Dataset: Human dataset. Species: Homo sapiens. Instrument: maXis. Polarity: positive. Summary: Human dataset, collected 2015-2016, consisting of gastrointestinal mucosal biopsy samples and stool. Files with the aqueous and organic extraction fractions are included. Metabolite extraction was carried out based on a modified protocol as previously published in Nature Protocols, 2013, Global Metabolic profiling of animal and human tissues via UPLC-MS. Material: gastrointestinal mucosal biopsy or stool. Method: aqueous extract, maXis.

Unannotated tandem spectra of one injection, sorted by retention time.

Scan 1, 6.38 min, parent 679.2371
102.040 34
110.043 21
124.049 42
131.035 29
133.052 100
137.027 15
144.040 17
146.058 40
148.001 15
155.059 24
159.060 15
160.004 15
168.067 18
177.067 62
183.006 16
204.023 15
205.027 21
221.080 15

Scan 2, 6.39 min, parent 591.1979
102.039 56
124.047 30
133.051 100
134.053 19
137.017 17
137.991 12
138.996 17
146.054 24
147.997 11
152.022 14
155.058 17
166.048 11
168.062 15
174.022 14
175.047 11
177.064 48
221.080 11
335.993 11

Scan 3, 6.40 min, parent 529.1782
102.040 70
117.058 12
123.010 12
124.047 55
131.030 14
133.050 100
134.051 19
138.994 17
144.041 13
146.054 31
152.020 16
155.056 21
160.003 14
175.049 13
177.067 37
178.065 16
249.052 11
481.132 13

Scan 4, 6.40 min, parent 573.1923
102.040 64
111.044 7
113.029 8
115.045 5
117.059 9
124.047 52
133.050 100
134.054 7
138.996 8
144.039 8
146.055 32
155.058 16
166.045 8
168.062 6
177.065 58
178.070 7
196.033 7
221.080 10

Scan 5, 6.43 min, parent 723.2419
102.040 44
110.044 31
120.049 34
124.048 61
129.068 58
133.051 100
144.038 19
146.057 27
155.059 25
161.000 20
166.047 25
168.061 23
169.088 19
177.065 68
188.053 24
196.030 18
221.077 19
227.050 21

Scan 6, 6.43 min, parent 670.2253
102.040 43
111.043 5
117.060 8
124.047 44
131.035 8
133.051 100
134.053 9
144.039 11
146.055 29
155.058 17
159.060 4
166.045 8
168.062 10
175.048 6
177.065 58
178.068 5
188.052 4
221.080 13

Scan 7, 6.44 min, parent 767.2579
102.040 59
110.042 28
120.050 20
124.047 42
129.067 46
133.050 100
134.053 24
136.040 38
144.038 32
146.053 40
155.056 25
166.045 16
168.062 24
175.047 19
177.065 81
210.059 19
221.079 21
240.062 19

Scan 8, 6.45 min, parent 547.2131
102.044 57
111.047 10
124.054 63
133.058 100
137.028 10
139.998 19
146.061 27
147.003 10
152.027 33
159.069 11
174.035 11
177.074 50
196.043 10
205.024 11
218.054 10
221.092 11
233.024 12
481.170 11

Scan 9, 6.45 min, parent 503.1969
102.046 39
111.049 15
124.054 20
133.057 100
134.062 17
139.002 12
139.020 18
146.064 15
152.026 20
155.068 24
160.038 11
161.028 20
162.003 16
174.036 14
177.073 37
178.077 12
284.079 12
463.143 11

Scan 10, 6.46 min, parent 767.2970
102.043 55
110.047 35
120.056 55
124.054 28
129.075 100
133.057 86
136.046 58
144.046 39
146.059 40
155.066 34
159.053 35
177.072 84
188.066 40
199.071 25
219.073 25
229.067 26
232.086 25
240.078 24

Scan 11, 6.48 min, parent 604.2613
102.050 67
111.055 7
115.057 8
124.060 36
133.064 100
134.066 10
144.052 10
146.068 26
155.073 17
166.062 6
168.079 12
177.082 56
196.053 7
199.090 7
219.080 8
221.104 11
240.073 6
437.162 7

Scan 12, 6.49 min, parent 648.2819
89.045 11
102.051 23
120.061 16
124.062 29
129.081 13
131.047 13
133.063 100
144.053 20
146.068 43
152.037 16
159.070 12
161.013 11
166.063 18
174.043 16
177.082 58
182.026 13
188.080 17
221.101 21

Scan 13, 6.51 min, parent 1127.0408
110.065 49
120.072 100
129.093 89
133.074 30
136.067 77
183.136 38
189.109 51
200.089 30
201.105 31
219.094 30
226.106 29
226.138 31
284.105 61
324.106 30
347.144 28
656.550 38
656.805 39
875.031 29

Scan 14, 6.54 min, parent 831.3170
102.055 19
120.081 100
129.102 65
159.077 16
186.123 17
187.070 21
187.144 21
205.100 18
215.138 19
216.097 35
240.134 17
243.135 17
259.106 21
356.146 20
716.440 29
716.943 19
823.510 21
824.007 20

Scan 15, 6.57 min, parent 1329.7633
102.055 22
103.053 22
110.069 25
120.079 75
129.101 100
132.100 25
136.073 72
157.131 20
189.119 38
201.119 21
219.110 22
284.118 67
656.327 20
684.587 20
684.832 30
730.638 32
912.793 32
936.129 22

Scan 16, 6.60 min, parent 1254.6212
110.068 61
120.078 80
129.100 100
136.074 92
143.116 26
159.087 48
185.163 25
189.120 52
191.113 27
200.100 26
226.151 37
240.092 25
242.146 29
284.121 59
298.170 31
500.229 29
656.339 28
973.830 32

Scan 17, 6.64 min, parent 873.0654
110.070 62
120.079 46
129.101 100
130.063 40
136.074 79
157.095 17
159.090 82
183.147 39
185.089 20
213.084 30
216.130 17
300.115 17
312.151 24
500.228 27
812.419 34
812.760 43
813.088 27
813.417 27

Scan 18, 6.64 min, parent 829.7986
102.053 21
120.079 100
129.101 64
136.074 17
159.077 19
173.125 15
186.121 21
187.069 21
187.141 16
197.126 17
213.085 17
215.136 18
216.094 20
259.103 17
286.134 17
716.430 25
716.938 22
823.491 16

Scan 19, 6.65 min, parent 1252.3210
110.071 65
120.079 94
129.101 100
136.074 41
159.088 66
183.147 61
189.120 30
201.121 33
213.086 42
226.118 40
226.154 43
235.111 31
240.091 31
284.118 37
286.134 30
500.221 47
730.878 36
812.757 44

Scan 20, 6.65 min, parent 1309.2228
110.070 49
120.080 88
129.101 100
130.107 27
136.073 57
159.089 41
173.129 28
183.148 35
185.088 30
189.120 50
201.123 29
203.103 28
213.157 25
219.108 33
226.153 25
284.120 55
500.225 26
812.419 32

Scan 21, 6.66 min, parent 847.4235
110.066 61
120.075 64
129.096 100
130.058 38
136.068 89
141.096 21
159.084 91
167.074 18
183.140 45
185.083 21
201.111 19
213.076 21
270.167 23
500.209 18
812.390 34
812.716 30
813.060 20
813.390 21

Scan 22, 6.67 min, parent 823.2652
110.065 55
120.075 50
129.096 100
130.058 49
132.075 27
136.069 79
157.089 17
159.083 62
169.125 16
171.103 15
183.141 39
185.083 19
213.077 17
223.098 16
500.205 19
812.392 26
812.718 27
813.062 17

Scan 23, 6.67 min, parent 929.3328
110.067 24
120.074 18
129.096 100
130.059 28
132.071 18
136.068 48
157.089 23
159.084 60
167.072 16
183.140 25
185.082 13
201.078 16
213.077 16
272.108 14
500.208 23
812.382 21
812.732 34
813.050 20

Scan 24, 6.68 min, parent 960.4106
110.066 34
120.075 43
129.095 100
130.059 25
130.095 25
136.068 50
159.083 64
169.125 24
183.141 31
201.076 22
201.111 28
213.080 24
216.124 20
250.107 22
500.207 20
812.388 25
812.727 38
813.059 28

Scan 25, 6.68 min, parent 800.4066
110.066 61
120.075 73
129.096 100
130.058 32
136.068 61
141.096 16
157.088 16
159.084 59
169.087 16
169.125 20
173.121 17
183.140 28
185.081 18
201.113 18
212.091 20
213.076 24
254.101 15
312.143 16

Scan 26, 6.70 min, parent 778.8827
110.071 57
120.080 52
129.102 100
130.066 61
136.075 78
159.091 65
167.082 19
171.114 27
183.151 20
187.108 20
201.120 19
211.141 22
213.086 24
240.131 21
288.137 19
312.156 27
472.236 20
500.233 26

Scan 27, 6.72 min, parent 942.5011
110.076 35
120.087 100
129.109 69
136.080 23
157.104 16
159.099 18
173.139 18
185.174 24
186.133 16
215.148 25
216.108 27
226.131 16
259.117 20
716.477 16
773.513 17
823.549 16
824.048 19
840.429 15

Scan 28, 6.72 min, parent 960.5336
110.077 82
120.087 59
129.109 100
130.071 39
132.085 26
136.082 70
159.100 64
183.160 34
186.093 25
197.139 29
201.130 29
244.101 26
265.130 27
500.259 39
609.858 36
812.476 26
812.818 59
813.474 25

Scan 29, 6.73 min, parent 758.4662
110.077 100
120.087 64
129.109 85
130.072 18
136.083 46
141.108 27
157.105 20
159.099 35
169.106 21
185.101 18
185.174 30
209.115 36
212.111 18
213.170 22
226.128 18
237.141 29
298.153 17
654.387 21

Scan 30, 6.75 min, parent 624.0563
331.967 2
393.986 3
413.989 3
415.987 3
456.005 3
476.012 4
478.008 6
540.026 15
541.031 2
558.035 6
622.054 100
624.059 3

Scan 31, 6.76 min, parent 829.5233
101.075 22
110.077 26
120.085 100
129.107 91
136.081 40
159.096 22
173.134 24
186.131 22
187.077 20
201.134 22
213.097 21
215.148 28
216.107 30
216.137 20
249.134 25
356.165 20
630.437 20
716.974 20

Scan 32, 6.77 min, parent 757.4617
110.070 95
120.080 79
129.102 100
130.063 25
136.075 98
159.089 49
166.061 28
181.102 19
185.091 18
186.124 19
201.122 19
207.111 19
209.101 29
209.136 20
213.084 30
237.130 32
251.148 19
284.125 27

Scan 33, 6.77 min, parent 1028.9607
110.071 32
120.079 65
129.102 93
130.065 34
132.079 35
136.076 100
159.092 70
183.147 48
213.084 48
216.092 40
237.125 40
243.111 44
253.088 59
254.110 35
300.119 36
371.167 36
500.225 38
812.756 34

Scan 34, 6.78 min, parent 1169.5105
110.070 23
120.079 100
129.101 78
136.076 46
137.077 35
169.135 23
185.155 22
212.139 26
213.084 25
213.157 24
219.114 32
226.115 24
244.086 20
284.120 49
383.192 29
631.833 22
656.589 21
684.855 23

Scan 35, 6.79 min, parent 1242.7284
103.056 28
110.070 48
120.078 98
129.102 100
132.097 29
136.075 38
171.117 33
185.131 31
191.122 30
203.104 52
203.158 28
226.114 33
284.122 54
285.128 30
685.097 39
767.897 30
858.228 31
903.459 30

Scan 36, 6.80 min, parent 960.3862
110.071 56
120.080 72
129.102 100
130.061 40
132.078 26
136.073 76
159.090 69
183.146 38
185.087 33
201.125 24
213.087 36
226.155 26
270.146 27
274.123 27
477.252 26
500.233 23
539.231 21
812.762 30

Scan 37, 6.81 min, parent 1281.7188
120.080 100
129.101 88
132.102 40
136.074 92
143.119 57
157.132 31
183.150 30
226.149 37
244.094 35
259.109 30
266.161 35
284.122 52
285.124 40
631.812 32
656.592 34
656.842 35
785.402 29
912.790 35

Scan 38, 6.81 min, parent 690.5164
110.070 100
120.080 64
129.101 80
136.074 63
156.076 19
159.088 30
166.060 33
185.091 19
185.163 23
186.088 22
186.124 21
207.112 19
209.101 18
209.136 18
213.086 31
237.130 47
240.132 20
284.126 20

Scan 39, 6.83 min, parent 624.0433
331.959 3
393.977 3
413.984 2
415.982 2
455.996 3
476.004 4
477.998 5
540.016 14
541.014 3
558.025 5
622.041 100
624.046 3

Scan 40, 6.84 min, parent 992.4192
110.075 64
120.085 67
129.104 100
136.079 65
156.078 43
159.095 52
166.067 29
169.142 43
213.090 44
220.111 39
228.138 26
237.137 76
240.141 42
245.078 33
284.131 52
451.279 27
684.386 26
812.439 28

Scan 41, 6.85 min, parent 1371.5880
110.070 36
119.045 22
120.080 78
129.102 49
136.074 100
138.053 39
152.055 26
189.120 39
201.118 29
204.087 22
213.086 24
219.116 45
284.128 40
366.134 28
406.195 22
730.862 24
912.794 24
1265.547 24

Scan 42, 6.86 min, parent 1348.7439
120.080 54
129.102 100
136.076 92
138.055 88
143.117 42
168.065 66
169.099 61
171.115 47
173.128 50
186.067 39
204.085 81
209.100 41
274.094 50
284.123 85
369.214 57
649.591 69
684.846 44
713.397 45

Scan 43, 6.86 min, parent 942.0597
110.071 18
120.080 100
121.084 17
129.102 84
173.125 19
187.070 24
216.099 21
240.136 16
242.150 18
243.136 15
259.104 17
385.207 17
420.699 16
469.225 17
565.289 15
716.435 23
824.002 20
889.526 17

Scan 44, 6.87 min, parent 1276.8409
110.072 34
120.080 70
129.101 100
136.074 97
138.055 28
152.055 28
168.064 48
201.123 28
204.085 35
240.094 38
284.121 63
649.850 34
684.622 58
685.381 29
713.380 40
875.448 37
913.156 34
1265.823 32

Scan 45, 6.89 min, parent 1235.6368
110.073 62
120.083 100
129.104 95
136.078 89
137.081 36
138.058 53
143.122 51
155.080 44
173.132 39
183.153 51
185.169 36
189.125 42
204.087 42
226.156 38
230.121 47
284.130 75
730.882 42
804.767 37

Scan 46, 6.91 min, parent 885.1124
102.056 22
110.073 43
120.084 82
121.084 29
129.104 100
136.078 51
159.092 20
186.127 23
187.072 28
201.126 26
212.106 22
215.142 22
216.103 34
226.125 21
227.105 21
237.139 51
716.458 27
824.015 21

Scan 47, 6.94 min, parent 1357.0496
110.074 46
115.088 29
120.080 64
129.102 100
136.076 47
143.118 37
189.127 41
204.083 32
211.147 38
249.160 29
284.124 41
339.195 29
656.338 34
657.343 34
684.854 48
730.884 49
973.871 30
1334.820 33

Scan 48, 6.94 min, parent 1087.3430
120.081 76
129.102 100
136.078 79
159.093 40
171.075 34
171.115 36
173.126 45
187.142 47
201.126 39
213.084 33
215.141 50
231.112 45
326.181 31
684.601 31
692.403 31
716.450 32
772.974 33
890.036 43

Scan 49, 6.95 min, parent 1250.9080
120.080 100
129.105 65
136.074 81
189.120 32
203.100 34
229.118 35
284.124 54
306.139 30
353.227 32
358.163 41
649.598 31
650.356 36
656.579 42
684.884 31
713.340 38
731.153 34
847.104 31
912.845 31

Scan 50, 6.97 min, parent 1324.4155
103.056 31
126.062 26
129.102 46
136.076 61
138.055 26
152.059 26
183.151 25
204.089 25
226.158 28
229.154 100
230.158 33
284.130 29
555.282 22
685.135 23
694.659 23
777.804 22
781.072 23
879.798 23

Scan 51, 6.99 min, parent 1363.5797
112.052 37
115.091 45
120.082 77
129.062 48
129.104 100
136.079 67
168.068 32
185.131 62
219.116 52
226.131 33
242.150 53
284.130 57
324.124 33
656.592 36
684.606 41
731.392 34
979.521 32
1289.657 35

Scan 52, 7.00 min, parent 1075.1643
120.079 100
126.055 34
129.103 96
136.077 41
138.061 56
155.084 41
159.096 35
171.112 47
185.163 40
187.073 40
200.107 43
204.091 47
216.099 35
229.120 48
371.217 45
461.254 40
645.075 35
667.385 35

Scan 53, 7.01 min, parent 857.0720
110.074 24
120.084 86
129.106 100
130.069 20
136.079 29
141.068 13
159.095 63
171.116 13
185.132 17
186.091 16
187.077 17
213.092 34
226.160 18
240.141 13
254.156 13
275.177 15
286.128 14
427.193 14

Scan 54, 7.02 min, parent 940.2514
110.074 31
120.084 94
129.105 100
136.078 53
157.101 22
159.092 29
166.064 21
172.073 23
185.170 22
199.184 21
201.129 34
213.093 27
216.102 27
228.141 23
244.097 26
259.114 31
469.246 35
823.526 25

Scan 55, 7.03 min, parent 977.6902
101.072 22
102.058 23
120.084 100
129.106 89
136.078 33
159.094 29
187.148 20
213.091 29
216.104 21
229.094 38
229.126 22
244.099 91
246.113 21
261.097 21
265.126 22
357.149 46
357.187 28
471.213 23

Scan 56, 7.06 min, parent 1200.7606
101.073 29
120.081 100
129.103 64
136.075 53
159.090 44
215.143 36
216.099 34
226.082 27
226.155 34
227.179 28
244.091 46
246.110 30
284.126 26
326.137 33
330.135 25
357.142 37
357.173 29
684.611 26

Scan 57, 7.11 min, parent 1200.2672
102.062 31
120.082 65
129.106 78
130.068 36
132.085 45
136.078 60
155.083 37
159.094 100
160.100 33
168.070 51
183.122 47
201.125 55
204.088 59
213.089 36
227.110 50
357.164 34
359.200 47
366.148 31

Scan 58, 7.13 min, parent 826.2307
102.051 19
110.071 42
120.080 66
129.102 100
130.063 31
132.080 21
136.074 36
155.084 21
157.096 21
159.090 53
169.133 22
171.107 19
186.084 20
187.106 24
215.137 22
227.102 25
237.130 20
312.152 19

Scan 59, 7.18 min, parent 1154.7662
110.071 59
120.082 94
129.103 100
136.078 76
157.135 48
159.091 76
171.113 49
204.088 37
212.109 62
230.116 39
240.143 38
249.167 39
325.193 58
394.208 43
498.265 40
656.331 41
894.502 40
1065.692 40

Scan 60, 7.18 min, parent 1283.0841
103.056 44
120.082 83
126.051 33
129.101 100
136.076 53
159.093 34
216.096 33
217.085 32
219.111 31
229.080 47
242.152 40
244.092 100
246.110 54
249.170 45
284.124 64
359.140 35
624.570 33
730.896 34

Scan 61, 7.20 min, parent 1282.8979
104.051 34
119.046 27
120.080 100
129.100 77
136.073 75
183.112 27
183.151 33
187.071 31
189.123 28
201.124 36
244.091 40
284.124 69
297.153 28
326.176 37
357.135 37
685.355 31
785.408 30
1215.298 31

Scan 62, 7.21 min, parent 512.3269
105.110 10
113.056 11
115.077 14
124.997 15
136.123 11
139.021 11
152.049 10
184.072 100
185.071 11
186.129 11
199.155 12
259.065 10
290.086 14
318.114 10
364.349 11
369.130 11
400.823 12
436.770 12

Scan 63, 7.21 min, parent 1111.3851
110.071 54
120.080 100
129.102 52
136.074 55
138.058 28
159.090 48
211.140 24
214.114 30
228.134 23
243.129 28
244.090 71
251.113 25
284.127 31
326.175 27
341.185 25
357.137 27
358.162 24
375.128 26

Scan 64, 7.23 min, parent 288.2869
106.085 38
107.091 5
115.057 3
134.065 3
141.016 3
142.986 3
144.092 3
160.006 3
177.913 3
194.869 3
203.166 3
213.125 3
230.892 3
231.206 3
256.944 4
270.275 9
286.232 3
288.287 100

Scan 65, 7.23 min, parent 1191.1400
102.054 28
120.080 85
129.102 100
136.075 71
169.096 36
213.156 29
226.124 37
229.083 44
230.113 31
244.091 63
246.108 28
263.088 30
284.116 34
312.164 28
322.145 27
357.137 27
571.263 33
581.235 32

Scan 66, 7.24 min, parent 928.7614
110.070 52
120.079 67
129.102 78
136.074 100
159.091 54
183.149 38
185.125 24
201.122 36
204.130 25
217.095 22
223.021 34
242.147 27
244.090 22
267.110 22
315.129 35
341.210 22
794.387 33
907.482 26

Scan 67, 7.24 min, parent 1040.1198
104.051 34
110.070 29
120.079 100
129.100 43
130.064 45
136.076 75
143.115 30
159.092 50
183.150 34
199.178 38
204.133 35
211.018 32
240.133 30
244.092 45
326.163 28
357.146 31
794.410 41
908.501 37

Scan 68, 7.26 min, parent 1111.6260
101.072 27
120.082 66
126.057 21
129.102 100
136.075 82
138.055 25
159.091 31
171.112 37
173.095 28
183.152 27
226.119 31
228.140 20
229.081 27
242.153 25
244.093 37
268.163 20
274.167 21
357.141 42

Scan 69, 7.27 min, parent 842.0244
110.072 19
120.080 66
129.102 54
136.076 100
157.133 19
159.090 18
171.114 25
183.149 20
204.134 21
213.161 20
221.128 24
244.094 39
284.196 32
315.131 40
326.169 34
454.230 25
631.339 19
794.401 28

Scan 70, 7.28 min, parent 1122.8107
120.080 84
129.101 42
136.076 93
183.148 61
204.133 67
242.149 39
244.093 42
314.116 66
315.128 83
326.170 100
454.228 46
525.262 36
631.335 43
794.402 86
795.400 42
907.482 68
1020.565 56
1091.606 54

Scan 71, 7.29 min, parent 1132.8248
114.052 48
120.080 96
129.102 92
136.075 72
183.147 50
204.132 79
205.138 48
242.151 53
314.119 59
315.126 83
317.214 52
326.168 100
454.222 74
631.343 57
794.397 94
907.483 91
1020.568 74
1091.611 72

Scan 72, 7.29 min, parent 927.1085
110.071 25
120.080 100
129.102 68
136.075 67
157.135 21
159.091 31
171.111 20
183.149 40
185.126 24
201.123 25
242.147 30
244.091 38
315.127 22
326.166 31
357.176 26
428.217 27
454.233 27
794.405 27

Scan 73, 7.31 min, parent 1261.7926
120.080 45
129.102 45
136.075 42
204.134 66
286.120 30
314.116 55
315.127 39
326.169 100
454.225 54
525.264 34
631.337 50
741.321 52
794.396 73
795.399 38
907.482 56
908.486 31
1020.568 52
1091.601 48

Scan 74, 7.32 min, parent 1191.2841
110.070 32
120.081 85
129.104 70
136.073 43
138.059 33
157.135 48
201.118 40
204.092 44
219.152 40
235.109 39
244.090 100
258.142 36
324.130 39
347.168 34
352.171 32
357.139 61
374.178 34
484.246 33
